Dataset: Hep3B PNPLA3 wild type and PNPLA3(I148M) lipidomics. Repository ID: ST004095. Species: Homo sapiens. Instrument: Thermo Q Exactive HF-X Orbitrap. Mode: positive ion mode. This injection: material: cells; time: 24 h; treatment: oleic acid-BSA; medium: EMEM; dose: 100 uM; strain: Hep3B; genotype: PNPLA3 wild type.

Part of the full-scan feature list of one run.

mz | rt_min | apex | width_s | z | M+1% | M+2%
737.6397 | 10.82 | 7.8e6 | 8 | - | - | -
706.5375 | 10.83 | 8.4e8 | 11 | 1 | 44 | 11
832.5843 | 10.83 | 4.4e8 | 11 | 1 | 54 | 16
728.5195 | 10.83 | 4.5e7 | 8 | 1 | 43 | -
1412.0675 | 10.86 | 1.7e7 | 8 | 1 | 85 | 32
854.5661 | 10.86 | 1.5e7 | 10 | 1 | 51 | 15
1538.1143 | 10.88 | 1.3e7 | 8 | 1 | 100 | 47
1438.0833 | 10.89 | 1.2e7 | 10 | 1 | 86 | 37
1528.0368 | 10.91 | 1.0e7 | 5 | 1 | 92 | 51
755.5391 | 10.91 | 8.4e6 | 23 | - | - | -
1470.0513 | 10.91 | 8.1e6 | 6 | 1 | 105 | 50
764.5217 | 10.92 | 4.3e8 | 6 | 1 | 47 | 13
623.5025 | 10.92 | 1.9e7 | 5 | 1 | 38 | 12
1496.0675 | 10.92 | 1.6e7 | 8 | 1 | 98 | 52
700.5723 | 10.92 | 1.4e7 | 4 | 1 | 45 | -
1554.0522 | 10.94 | 1.4e7 | 6 | 1 | 99 | 56
729.5898 | 10.97 | 4.9e7 | 11 | 1 | 47 | 12
1580.0675 | 11.01 | 3.7e7 | 7 | 1 | 113 | 52
790.5372 | 11.02 | 8.7e8 | 9 | 1 | 50 | 15
1522.0833 | 11.02 | 3.3e7 | 9 | 1 | 98 | 53
649.5184 | 11.02 | 2.9e7 | 9 | 1 | 44 | -
812.5173 | 11.04 | 8.2e6 | 10 | 1 | 46 | -
928.5901 | 11.05 | 1.6e7 | 5 | 1 | 51 | 20
651.5334 | 11.05 | 1.1e7 | 7 | 1 | 49 | -
754.5354 | 11.08 | 1.7e7 | 23 | - | - | -
732.5531 | 11.10 | 1.4e9 | 21 | 1 | 45 | 12
1464.0989 | 11.11 | 2.1e7 | 15 | 1 | 84 | 41
1490.1147 | 11.13 | 2.0e7 | 17 | - | - | -
1514.1148 | 11.13 | 1.8e7 | 9 | 1 | 100 | -
782.5686 | 11.14 | 7.5e8 | 10 | 1 | 48 | 14
732.4760 | 11.14 | 9.8e6 | 21 | - | - | -
804.5495 | 11.14 | 8.2e6 | 10 | 1 | 57 | -
690.5064 | 11.17 | 3.0e7 | 12 | 1 | 47 | -
1491.1183 | 11.17 | 1.7e7 | 17 | 1 | 54 | 18
1540.1305 | 11.18 | 1.9e7 | 11 | 1 | 97 | -
1542.1373 | 11.23 | 8.5e6 | 13 | - | - | -
808.5842 | 11.24 | 6.4e8 | 12 | 1 | 52 | 14
836.5427 | 11.24 | 9.9e7 | 9 | 1 | 52 | 15
880.5898 | 11.26 | 5.9e7 | 7 | 1 | 45 | 13
603.5340 | 11.26 | 5.6e7 | 7 | 1 | 42 | 10
863.5628 | 11.26 | 2.3e7 | 8 | 1 | 45 | 14
1566.1449 | 11.27 | 1.2e7 | 13 | 1 | 104 | 52
811.5939 | 11.29 | 1.8e7 | 14 | 1 | 17 | -
740.5217 | 11.30 | 3.0e8 | 7 | 1 | 49 | 13
716.5218 | 11.30 | 6.3e7 | 9 | 1 | 50 | 13
1516.1280 | 11.30 | 1.2e7 | 20 | 1 | 99 | 50
758.5687 | 11.32 | 1.1e9 | 28 | 1 | 47 | 13
705.5896 | 11.32 | 2.7e7 | 11 | 1 | 48 | 11
599.5028 | 11.32 | 1.7e7 | 6 | 1 | 40 | 12
1498.0832 | 11.32 | 1.4e7 | 9 | 1 | 88 | 47
762.5276 | 11.33 | 3.9e7 | 10 | 1 | 47 | 13
1506.0529 | 11.33 | 8.9e6 | 5 | 1 | 105 | 65
834.5995 | 11.36 | 4.2e7 | 17 | 1 | 56 | -
1525.1025 | 11.36 | 1.4e7 | 12 | - | - | -
904.5898 | 11.40 | 2.2e8 | 7 | 1 | 54 | 17
627.5339 | 11.40 | 1.9e8 | 7 | 1 | 47 | 11
887.5632 | 11.40 | 8.1e7 | 7 | 1 | 50 | 19
625.5183 | 11.40 | 3.0e7 | 10 | 1 | 46 | -
1653.0942 | 11.40 | 2.3e7 | 7 | 1 | 115 | 61
766.5371 | 11.42 | 6.7e8 | 10 | 1 | 49 | 13
1532.0676 | 11.42 | 2.1e7 | 9 | 1 | 91 | 47
1524.0992 | 11.42 | 1.5e7 | 12 | - | - | -
577.5184 | 11.47 | 2.6e7 | 10 | 1 | 46 | 10
792.5518 | 11.52 | 1.1e8 | 8 | 1 | 49 | 13
788.5431 | 11.52 | 6.1e7 | 11 | 1 | 47 | -
784.5841 | 11.53 | 6.2e8 | 16 | 1 | 49 | 13
716.5217 | 11.53 | 7.4e7 | 12 | 1 | 41 | 11
663.4528 | 11.53 | 1.8e7 | 15 | 1 | 49 | 12
680.4794 | 11.53 | 9.3e6 | 14 | 1 | 51 | -
780.5505 | 11.55 | 1.3e7 | 24 | 1 | 47 | -
807.5703 | 11.55 | 1.0e7 | 19 | - | - | -
717.5890 | 11.61 | 2.2e7 | 14 | 1 | 46 | 14
806.5665 | 11.61 | 1.8e7 | 27 | - | - | -
603.5340 | 11.62 | 2.4e7 | 10 | 1 | 44 | 10
812.5427 | 11.64 | 1.0e8 | 9 | 1 | 50 | 14
792.5761 | 11.64 | 8.6e6 | 4 | 1 | 48 | -
742.5375 | 11.65 | 2.2e8 | 8 | 1 | 43 | 12
601.5185 | 11.65 | 1.3e7 | 7 | 1 | 43 | -
748.5269 | 11.70 | 2.1e7 | 7 | 1 | 45 | 16
796.5841 | 11.70 | 1.2e7 | 14 | 1 | 52 | 16
820.5842 | 11.70 | 1.2e7 | 11 | 1 | 47 | -
838.5581 | 11.71 | 3.2e7 | 9 | 1 | 48 | 14
720.5532 | 11.74 | 1.3e8 | 12 | 1 | 44 | 10
774.5427 | 11.75 | 1.0e7 | 10 | 1 | 53 | -
804.5525 | 11.75 | 7.7e6 | 10 | 1 | 62 | -
778.5375 | 11.77 | 1.9e7 | 8 | 1 | 47 | -
754.5360 | 11.80 | 1.0e7 | 14 | 1 | 44 | -
753.6127 | 11.83 | 7.8e8 | 14 | 1 | 45 | 12
775.5943 | 11.83 | 2.4e7 | 20 | 1 | 44 | 11
752.6067 | 11.84 | 5.1e7 | 14 | - | - | -
746.5691 | 11.89 | 3.1e8 | 19 | 1 | 46 | 12
711.5658 | 11.93 | 1.8e7 | 8 | 1 | 45 | 12
704.5219 | 11.99 | 1.2e7 | 12 | 1 | 44 | -
810.5997 | 12.00 | 1.5e8 | 22 | 1 | 50 | 14
766.5378 | 12.00 | 7.3e7 | 9 | 1 | 48 | -
773.5878 | 12.02 | 9.6e7 | 21 | - | - | -
629.5497 | 12.02 | 2.0e7 | 6 | 1 | 40 | 10
906.6057 | 12.02 | 2.0e7 | 6 | 1 | 53 | 17
772.5845 | 12.06 | 2.0e8 | 21 | - | - | -
792.5529 | 12.06 | 4.4e7 | 10 | 1 | 49 | -
774.5907 | 12.06 | 2.7e7 | 21 | - | - | -
768.5525 | 12.08 | 1.1e8 | 10 | 1 | 46 | 12
792.5898 | 12.08 | 8.0e6 | 20 | - | - | -
832.5825 | 12.08 | 7.9e6 | 34 | - | - | -
730.5376 | 12.09 | 3.2e7 | 9 | 1 | 46 | -
796.5843 | 12.09 | 2.8e7 | 17 | 1 | 50 | -
822.5999 | 12.09 | 9.4e6 | 18 | - | - | -
520.5086 | 12.16 | 5.6e7 | 7 | 1 | 39 | 7
780.5526 | 12.16 | 1.7e7 | 12 | 1 | 48 | -
754.5378 | 12.18 | 6.2e7 | 8 | 1 | 44 | -
538.5191 | 12.18 | 4.6e7 | 7 | 1 | 38 | 8
560.5010 | 12.18 | 2.1e7 | 8 | 1 | 41 | 8
1098.0130 | 12.18 | 8.5e6 | 6 | 1 | 83 | 31
750.5435 | 12.19 | 1.1e7 | 10 | 1 | 53 | 10
685.6237 | 12.22 | 8.2e6 | 39 | 1 | 54 | 16
814.5586 | 12.26 | 3.0e7 | 10 | 1 | 48 | 14
838.5586 | 12.26 | 8.5e6 | 10 | 1 | 50 | 24
701.6185 | 12.38 | 1.5e7 | 37 | 1 | 48 | -
798.5999 | 12.40 | 1.9e7 | 15 | 1 | 51 | -
768.5898 | 12.40 | 7.9e6 | 11 | 1 | 51 | 16
794.6056 | 12.43 | 1.3e7 | 9 | 1 | 48 | -
860.6158 | 12.44 | 5.8e7 | 5 | 1 | 58 | -
834.6001 | 12.46 | 1.5e8 | 6 | 1 | 55 | -
731.6059 | 12.46 | 1.3e8 | 6 | 1 | 48 | 11
836.6141 | 12.46 | 8.7e7 | 7 | 1 | 47 | 14
756.5513 | 12.47 | 1.9e7 | 5 | 1 | 46 | -
782.5662 | 12.49 | 1.8e7 | 16 | 1 | 54 | -
734.5689 | 12.50 | 1.2e9 | 6 | 1 | 44 | 11
1468.1303 | 12.50 | 1.4e7 | 5 | 1 | 94 | 48
1494.1459 | 12.53 | 4.8e7 | 8 | 1 | 102 | 52
862.6286 | 12.54 | 1.4e7 | 13 | 1 | 69 | 19
629.5496 | 12.56 | 8.1e6 | 6 | 1 | 42 | -
760.5845 | 12.57 | 3.6e9 | 12 | 1 | 48 | 13
818.5687 | 12.57 | 3.1e7 | 8 | 1 | 56 | 15
754.4850 | 12.57 | 1.4e7 | 9 | - | - | -
766.7578 | 12.57 | 1.3e7 | 9 | - | - | -
1520.1620 | 12.59 | 1.5e8 | 9 | 1 | 94 | 47
1552.1304 | 12.60 | 1.9e7 | 7 | 1 | 96 | 57
792.5527 | 12.63 | 1.4e8 | 8 | 1 | 47 | 17
1578.1473 | 12.66 | 9.5e6 | 10 | 1 | 104 | 60
1546.1773 | 12.69 | 8.0e7 | 11 | 1 | 91 | 47
786.6857 | 12.70 | 1.8e7 | 17 | 1 | 54 | -
780.1863 | 12.72 | 1.1e7 | 11 | - | - | -
793.0933 | 12.72 | 1.1e7 | 11 | - | - | -
1572.1931 | 12.73 | 7.7e7 | 11 | 1 | 92 | 50
809.5855 | 12.73 | 8.4e6 | 15 | - | - | -
1479.1182 | 12.74 | 7.7e6 | 10 | - | - | -
786.6001 | 12.76 | 2.7e9 | 16 | 1 | 49 | 13
808.5820 | 12.77 | 1.8e7 | 14 | - | - | -
718.5376 | 12.79 | 2.3e8 | 9 | 1 | 45 | 11
1504.1307 | 12.80 | 2.9e7 | 13 | 1 | 78 | 39
577.5185 | 12.80 | 2.0e7 | 9 | 1 | 40 | 10
882.6063 | 12.80 | 8.5e6 | 6 | 1 | 63 | 17
1478.1145 | 12.80 | 7.9e6 | 10 | - | - | -
605.5465 | 12.82 | 1.1e7 | 12 | 1 | 38 | -
836.6155 | 12.85 | 3.1e7 | 30 | 1 | 56 | -
1462.0837 | 12.85 | 1.0e7 | 8 | 1 | 94 | 42
603.5340 | 12.90 | 6.9e7 | 8 | 1 | 44 | -
1530.1461 | 12.90 | 3.7e7 | 10 | 1 | 97 | 49
766.5349 | 12.90 | 9.4e6 | 10 | 1 | 61 | -
744.5532 | 12.92 | 1.0e9 | 10 | 1 | 47 | 12
1488.0992 | 12.92 | 5.9e7 | 6 | 1 | 93 | 41
810.5997 | 12.96 | 1.9e8 | 18 | 1 | 53 | -
794.5682 | 12.98 | 8.1e7 | 7 | 1 | 53 | 14
983.8739 | 12.98 | 2.8e7 | 8 | 1 | 63 | 26
1512.0987 | 12.98 | 2.5e7 | 6 | 1 | 108 | 50
1554.1461 | 13.02 | 1.9e7 | 11 | 1 | 94 | 48
768.5531 | 13.03 | 1.0e9 | 9 | 1 | 48 | 13
1528.1306 | 13.03 | 9.4e6 | 10 | 1 | 94 | -
1536.0991 | 13.05 | 5.7e7 | 6 | 1 | 98 | 50
627.5340 | 13.05 | 5.0e7 | 9 | 1 | 41 | 12
1558.0973 | 13.05 | 9.3e6 | 8 | 1 | 103 | 56
790.5598 | 13.06 | 6.9e7 | 14 | 1 | 49 | 14
820.5838 | 13.06 | 8.4e6 | 7 | 1 | 47 | 18
812.6152 | 13.18 | 8.2e7 | 51 | - | - | -
684.5555 | 13.18 | 2.1e7 | 9 | 1 | 52 | 12
808.5821 | 13.25 | 2.7e7 | 24 | - | - | -
744.5534 | 13.27 | 1.2e8 | 9 | 1 | 45 | -
782.5671 | 13.30 | 1.6e7 | 28 | - | - | -
809.5856 | 13.30 | 1.5e7 | 24 | - | - | -
758.2214 | 13.31 | 9.1e6 | 16 | - | - | -
631.5655 | 13.39 | 1.0e7 | 6 | 1 | 51 | 11
908.6214 | 13.39 | 9.4e6 | 6 | 1 | 53 | 16
776.5585 | 13.41 | 1.7e7 | 7 | 1 | 47 | 15
756.5529 | 13.41 | 8.0e6 | 9 | 1 | 45 | -
589.4797 | 13.52 | 1.9e7 | 7 | 1 | 44 | 8
1155.9707 | 13.52 | 7.9e6 | 6 | 1 | 74 | 32
584.5244 | 13.53 | 1.3e7 | 7 | 1 | 41 | 8
748.5845 | 13.58 | 5.4e7 | 17 | 1 | 44 | 12
820.5834 | 13.59 | 9.8e6 | 7 | 1 | 50 | -
665.5109 | 13.61 | 1.9e7 | 10 | 1 | 47 | 11
681.4846 | 13.61 | 8.0e6 | 10 | 1 | 45 | 15
660.5556 | 13.63 | 3.5e7 | 8 | 1 | 43 | 11
758.5688 | 13.63 | 2.3e7 | 12 | 1 | 49 | -
339.2890 | 13.63 | 8.3e6 | 19 | 1 | 23 | -
796.5825 | 13.64 | 2.0e7 | 15 | 1 | 46 | -
718.5736 | 13.64 | 1.3e7 | 18 | 1 | 46 | -
794.5685 | 13.65 | 3.1e7 | 7 | 1 | 51 | -
732.5530 | 13.67 | 3.8e7 | 10 | 1 | 40 | -
770.5688 | 13.68 | 1.1e8 | 8 | 1 | 49 | 13
774.6002 | 13.72 | 1.7e8 | 23 | 1 | 47 | 13
800.6155 | 13.72 | 6.5e7 | 18 | 1 | 50 | 14
813.6188 | 13.72 | 4.1e7 | 50 | 1 | 28 | 6
838.6309 | 13.72 | 2.4e7 | 20 | 1 | 51 | 18
744.5897 | 13.72 | 1.4e7 | 19 | 1 | 47 | -
691.5264 | 13.72 | 9.4e6 | 6 | 1 | 51 | 12
686.5714 | 13.73 | 1.6e7 | 7 | 1 | 47 | 13
610.5399 | 13.77 | 2.4e7 | 13 | 1 | 41 | 10
1208.0019 | 13.77 | 1.1e7 | 6 | 1 | 76 | 35
615.4953 | 13.79 | 2.8e7 | 12 | 1 | 41 | 9
631.4693 | 13.79 | 9.7e6 | 12 | 1 | 46 | 11
752.5585 | 13.82 | 1.2e7 | 7 | 1 | 44 | 13
864.6471 | 13.85 | 1.1e7 | 27 | 1 | 52 | 20
782.5681 | 13.88 | 1.6e7 | 9 | 1 | 51 | -
548.5397 | 13.92 | 1.0e7 | 6 | 1 | 42 | -
566.5503 | 13.92 | 9.1e6 | 7 | 1 | 44 | 8
636.5557 | 13.97 | 2.3e7 | 6 | 1 | 43 | 10
641.5110 | 13.97 | 2.3e7 | 7 | 1 | 43 | 10
657.4850 | 13.97 | 8.1e6 | 7 | 1 | 39 | 13
746.6051 | 14.08 | 3.0e7 | 25 | - | - | -
720.5894 | 14.08 | 1.0e7 | 25 | 1 | 44 | 12
796.5844 | 14.12 | 3.9e7 | 8 | 1 | 49 | 14
747.6084 | 14.14 | 1.5e7 | 25 | - | - | -
846.5999 | 14.14 | 1.3e7 | 7 | 1 | 51 | 17
770.5690 | 14.18 | 8.3e7 | 7 | 1 | 49 | -
838.6312 | 14.18 | 1.7e7 | 14 | 1 | 53 | 17
785.6527 | 14.26 | 5.5e7 | 12 | 1 | 51 | 14
810.5976 | 14.29 | 3.9e7 | 11 | 1 | 50 | -
759.6370 | 14.33 | 4.1e7 | 19 | 1 | 47 | 13
822.5990 | 14.33 | 1.6e7 | 7 | 1 | 51 | -
784.5830 | 14.33 | 9.3e6 | 10 | - | - | -
762.6000 | 14.38 | 1.9e8 | 16 | 1 | 48 | 13
836.6133 | 14.38 | 1.7e7 | 29 | 1 | 56 | -
720.5532 | 14.38 | 1.4e7 | 7 | 1 | 43 | 12
788.6817 | 14.38 | 7.8e6 | 12 | 1 | 46 | -
814.6312 | 14.39 | 4.8e8 | 18 | 1 | 51 | 15
772.5844 | 14.41 | 1.5e8 | 9 | 1 | 47 | -
811.6679 | 14.41 | 1.1e8 | 16 | 1 | 52 | -
1560.1923 | 14.44 | 8.2e6 | 11 | 1 | 101 | 45
788.6519 | 14.47 | 1.0e7 | 12 | - | - | -
746.5688 | 14.48 | 3.4e8 | 9 | 1 | 46 | 12
605.5497 | 14.48 | 2.4e7 | 8 | 1 | 42 | 11
1492.1303 | 14.48 | 8.8e6 | 7 | 1 | 95 | 46
1534.1776 | 14.50 | 9.4e6 | 9 | 1 | 94 | 53
768.5511 | 14.50 | 8.9e6 | 10 | 1 | 53 | -
844.6065 | 14.50 | 7.6e6 | 15 | 1 | 50 | -
788.6157 | 14.54 | 7.0e8 | 29 | 1 | 49 | 14
822.5995 | 14.54 | 3.5e7 | 7 | 1 | 54 | 15
832.2399 | 14.56 | 1.3e7 | 12 | 1 | 85 | 68
1150.7818 | 14.58 | 1.2e7 | 6 | 1 | 67 | 29
785.6528 | 14.72 | 3.9e7 | 16 | 1 | 49 | 14
796.5843 | 14.72 | 1.5e7 | 7 | 1 | 47 | -
798.5986 | 14.73 | 7.8e6 | 10 | 1 | 53 | -
840.6466 | 14.78 | 1.2e7 | 27 | - | - | -
1134.7869 | 14.95 | 2.3e7 | 6 | 1 | 68 | 24
714.6027 | 15.02 | 1.2e7 | 6 | 1 | 52 | 15
719.5581 | 15.02 | 8.4e6 | 6 | 1 | 50 | 13
772.5847 | 15.05 | 2.5e7 | 8 | 1 | 48 | -
799.6682 | 15.10 | 4.0e7 | 13 | 1 | 52 | 15
804.5899 | 15.10 | 9.4e6 | 7 | 1 | 53 | 15
1212.0334 | 15.13 | 1.6e7 | 6 | 1 | 79 | 36
633.4851 | 15.13 | 1.2e7 | 8 | 1 | 42 | 12
617.5111 | 15.14 | 3.8e7 | 7 | 1 | 40 | 10
612.5558 | 15.16 | 1.1e8 | 6 | 1 | 42 | 9
577.5187 | 15.16 | 3.8e7 | 6 | 1 | 41 | 9
313.2734 | 15.16 | 3.8e7 | 6 | 1 | 22 | 3
1207.0782 | 15.16 | 1.2e7 | 5 | 1 | 88 | 38
1108.7710 | 15.17 | 1.4e7 | 7 | 1 | 64 | 28
1238.0492 | 15.19 | 1.6e7 | 7 | 1 | 84 | 34
1233.0938 | 15.19 | 1.5e7 | 7 | 1 | 84 | 35
638.5715 | 15.23 | 3.5e8 | 7 | 1 | 43 | 10
339.2891 | 15.23 | 1.9e8 | 7 | 1 | 23 | 3
603.5343 | 15.23 | 9.2e7 | 6 | 1 | 43 | 9
643.5266 | 15.23 | 6.0e7 | 9 | 1 | 44 | -
1259.1095 | 15.23 | 3.0e7 | 5 | 1 | 82 | 38
1264.0647 | 15.23 | 2.5e7 | 7 | 1 | 89 | 38
621.5448 | 15.23 | 1.4e7 | 6 | 1 | 45 | 10
659.5005 | 15.25 | 1.9e7 | 9 | 1 | 44 | 15
662.5713 | 15.28 | 5.6e7 | 6 | 1 | 46 | 11
341.3049 | 15.28 | 9.6e6 | 6 | 1 | 24 | -
645.5442 | 15.28 | 8.5e6 | 4 | 1 | 42 | 10
667.5267 | 15.29 | 1.6e7 | 5 | 1 | 47 | -
773.6538 | 15.46 | 9.4e6 | 21 | 1 | 49 | 14
802.6319 | 15.46 | 8.0e6 | 38 | 1 | 52 | 15
906.2590 | 15.55 | 1.3e7 | 8 | 1 | 88 | 78
646.6129 | 15.68 | 4.6e7 | 5 | 1 | 48 | 10
628.6024 | 15.68 | 3.8e7 | 5 | 1 | 44 | 12
668.5945 | 15.68 | 2.7e7 | 5 | 1 | 46 | 11
690.6502 | 15.68 | 9.3e6 | 5 | 1 | 44 | 13
810.6813 | 15.71 | 1.7e7 | 6 | 1 | 51 | 16
813.6838 | 15.76 | 5.5e8 | 14 | 1 | 52 | 15
835.6655 | 15.76 | 5.1e7 | 12 | 1 | 54 | 16
800.6160 | 15.83 | 3.6e7 | 9 | 1 | 48 | -
774.6004 | 15.83 | 2.7e7 | 8 | 1 | 48 | 14
620.5971 | 15.89 | 9.8e6 | 5 | 1 | 46 | 10
602.5865 | 15.89 | 8.9e6 | 5 | 1 | 40 | 14
850.6303 | 15.96 | 1.4e7 | 7 | 1 | 65 | 22
816.6474 | 16.00 | 3.4e7 | 24 | 1 | 53 | 14
809.6504 | 16.02 | 9.9e6 | 14 | 1 | 58 | 16
787.6684 | 16.05 | 1.2e8 | 18 | 1 | 51 | 13
842.6627 | 16.05 | 3.1e7 | 20 | 1 | 52 | -
656.5948 | 16.14 | 8.6e6 | 6 | 1 | 57 | 16
634.6129 | 16.14 | 7.7e6 | 5 | 1 | 42 | 13
824.6154 | 16.18 | 1.4e7 | 7 | 1 | 58 | 20
640.5872 | 16.46 | 1.8e7 | 6 | 1 | 42 | 9
1136.8027 | 16.47 | 2.9e7 | 4 | 1 | 65 | 25
367.3204 | 16.47 | 2.0e7 | 7 | 1 | 27 | 4
666.6028 | 16.49 | 7.3e7 | 5 | 1 | 48 | 13
671.5581 | 16.49 | 3.4e7 | 5 | 1 | 43 | 11
339.2891 | 16.49 | 1.7e7 | 6 | 1 | 21 | 2
631.5656 | 16.49 | 1.7e7 | 5 | 1 | 44 | 11
687.5320 | 16.49 | 1.2e7 | 5 | 1 | 41 | 12
1320.1272 | 16.49 | 1.1e7 | 4 | 1 | 89 | 45
827.6998 | 16.52 | 1.1e7 | 14 | 1 | 51 | 16
645.5426 | 16.56 | 1.2e7 | 7 | 1 | 43 | 12
648.6287 | 16.70 | 1.1e8 | 5 | 1 | 47 | 11
692.6660 | 16.70 | 1.2e7 | 6 | 1 | 47 | 11
630.6182 | 16.72 | 9.0e7 | 5 | 1 | 45 | -
670.6105 | 16.72 | 4.4e7 | 6 | 1 | 47 | 11
632.6326 | 16.72 | 2.9e7 | 6 | 1 | 42 | 9
967.8797 | 16.78 | 1.4e7 | 7 | 1 | 72 | 25
801.6843 | 16.79 | 3.5e7 | 19 | 1 | 52 | 15
606.6180 | 16.87 | 1.4e7 | 5 | 1 | 43 | 10
622.6129 | 16.88 | 1.8e7 | 5 | 1 | 46 | 9
604.6024 | 16.88 | 1.7e7 | 5 | 1 | 44 | -
644.5950 | 16.88 | 1.3e7 | 7 | 1 | 44 | 9
828.6473 | 16.98 | 1.5e7 | 7 | 1 | 55 | 15
812.6973 | 17.08 | 1.1e7 | 6 | - | - | -
648.6288 | 17.12 | 2.5e7 | 5 | 1 | 47 | 14
630.6183 | 17.12 | 2.0e7 | 5 | 1 | 45 | 12
670.6105 | 17.12 | 1.9e7 | 6 | 1 | 45 | 12
802.6320 | 17.15 | 8.1e6 | 7 | 1 | 52 | 13
870.6942 | 17.30 | 9.9e6 | 18 | 1 | 58 | 19
852.6465 | 17.30 | 8.4e6 | 6 | 1 | 56 | 20
967.8797 | 17.35 | 3.1e7 | 7 | 1 | 69 | 26
815.6998 | 17.39 | 1.2e8 | 16 | 1 | 53 | 15
837.6816 | 17.39 | 7.7e6 | 13 | - | - | -
636.6286 | 17.42 | 9.3e6 | 7 | 1 | 46 | 10
618.6180 | 17.42 | 8.2e6 | 7 | 1 | 46 | -
1266.1309 | 17.48 | 1.2e7 | 5 | 1 | 85 | 43
634.6497 | 17.59 | 2.1e7 | 5 | 1 | 48 | 11
608.6339 | 17.73 | 1.0e7 | 6 | 1 | 44 | 9
634.6489 | 17.90 | 1.9e7 | 6 | 1 | 48 | 11
650.6444 | 17.91 | 5.2e7 | 4 | 1 | 47 | 11
632.6340 | 17.91 | 4.3e7 | 4 | 1 | 46 | -
672.6265 | 17.91 | 2.4e7 | 6 | 1 | 46 | 12
830.6636 | 18.08 | 1.1e7 | 7 | 1 | 53 | 15
812.6550 | 18.17 | 1.7e7 | 6 | 1 | 59 | 17
890.7803 | 18.20 | 1.4e7 | 6 | 1 | 71 | -
864.7649 | 18.22 | 7.9e6 | 6 | 1 | 62 | -
1440.9900 | 18.42 | 9.1e6 | 10 | 1 | 87 | 37
764.6759 | 18.45 | 9.7e6 | 15 | 1 | 55 | -
882.7328 | 18.51 | 2.7e7 | 5 | 1 | 62 | 22
892.7947 | 18.58 | 1.4e7 | 8 | 1 | 63 | 23
918.8113 | 18.58 | 1.4e7 | 5 | 1 | 73 | 29
636.6650 | 18.60 | 1.3e7 | 5 | 1 | 46 | 11
916.7386 | 18.66 | 7.7e6 | 6 | 1 | 70 | -
942.7546 | 18.69 | 1.4e7 | 5 | 1 | 69 | 26
890.7800 | 18.69 | 1.3e7 | 6 | 1 | 67 | -
1416.9898 | 18.73 | 1.7e7 | 11 | 1 | 87 | 42
790.6916 | 18.73 | 1.2e7 | 22 | 1 | 55 | 17
840.7073 | 18.74 | 1.4e7 | 5 | 1 | 62 | -
866.7231 | 18.79 | 3.3e7 | 8 | 1 | 57 | -
383.3305 | 18.79 | 1.6e7 | 5 | 1 | 28 | 4
1443.0055 | 18.80 | 2.9e7 | 9 | 1 | 87 | 43
892.7388 | 18.83 | 4.1e7 | 11 | 1 | 65 | -
968.7702 | 18.86 | 2.1e7 | 5 | 1 | 69 | 26
942.7546 | 18.89 | 9.3e6 | 5 | 1 | 75 | -
1469.0212 | 18.91 | 1.9e7 | 10 | 1 | 91 | 44
918.7545 | 18.92 | 2.0e7 | 9 | 1 | 71 | 31
816.7070 | 18.98 | 3.2e7 | 7 | 1 | 56 | -
842.7228 | 19.00 | 5.4e7 | 8 | 1 | 62 | -
847.6775 | 19.00 | 8.0e6 | 8 | 1 | 57 | 18
771.6466 | 19.05 | 1.3e7 | 7 | 1 | 53 | 15
766.6915 | 19.07 | 1.3e8 | 7 | 1 | 54 | 15
521.4561 | 19.07 | 9.6e6 | 8 | 1 | 36 | -
994.7851 | 19.08 | 3.3e7 | 4 | 1 | 72 | 28
944.7697 | 19.08 | 2.8e7 | 7 | 1 | 68 | 23
740.6757 | 19.08 | 2.6e7 | 5 | 1 | 47 | 15
797.6621 | 19.08 | 1.4e7 | 11 | 1 | 56 | 18
792.7071 | 19.10 | 1.9e8 | 11 | 1 | 58 | 16
918.8111 | 19.10 | 1.3e7 | 7 | 1 | 72 | -
968.7699 | 19.11 | 1.6e7 | 5 | 1 | 73 | -
1419.0052 | 19.13 | 1.6e7 | 12 | 1 | 83 | 38
906.7541 | 19.13 | 7.7e6 | 7 | 1 | 62 | 21
804.7795 | 19.14 | 8.6e6 | 5 | 1 | 58 | 18
820.7288 | 19.16 | 2.6e7 | 14 | - | - | -
823.6780 | 19.16 | 1.1e7 | 13 | 1 | 59 | -
873.6934 | 19.17 | 8.0e6 | 8 | 1 | 53 | -
868.7384 | 19.19 | 9.2e7 | 8 | 1 | 58 | -
1445.0208 | 19.19 | 3.7e7 | 11 | 1 | 81 | 39
899.7092 | 19.20 | 8.4e6 | 7 | 1 | 64 | -
894.7540 | 19.22 | 1.1e8 | 8 | 1 | 67 | 24
818.7227 | 19.24 | 1.4e8 | 13 | 1 | 59 | -
880.7170 | 19.28 | 8.9e7 | 5 | 1 | 65 | 20
1471.0362 | 19.28 | 3.0e7 | 11 | 1 | 94 | 45
863.6906 | 19.28 | 2.8e7 | 5 | 1 | 69 | 22
907.7261 | 19.28 | 8.9e6 | 5 | 1 | 75 | 23
970.7852 | 19.31 | 9.3e7 | 5 | 1 | 71 | 27
918.8112 | 19.31 | 2.4e7 | 5 | 1 | 66 | 23
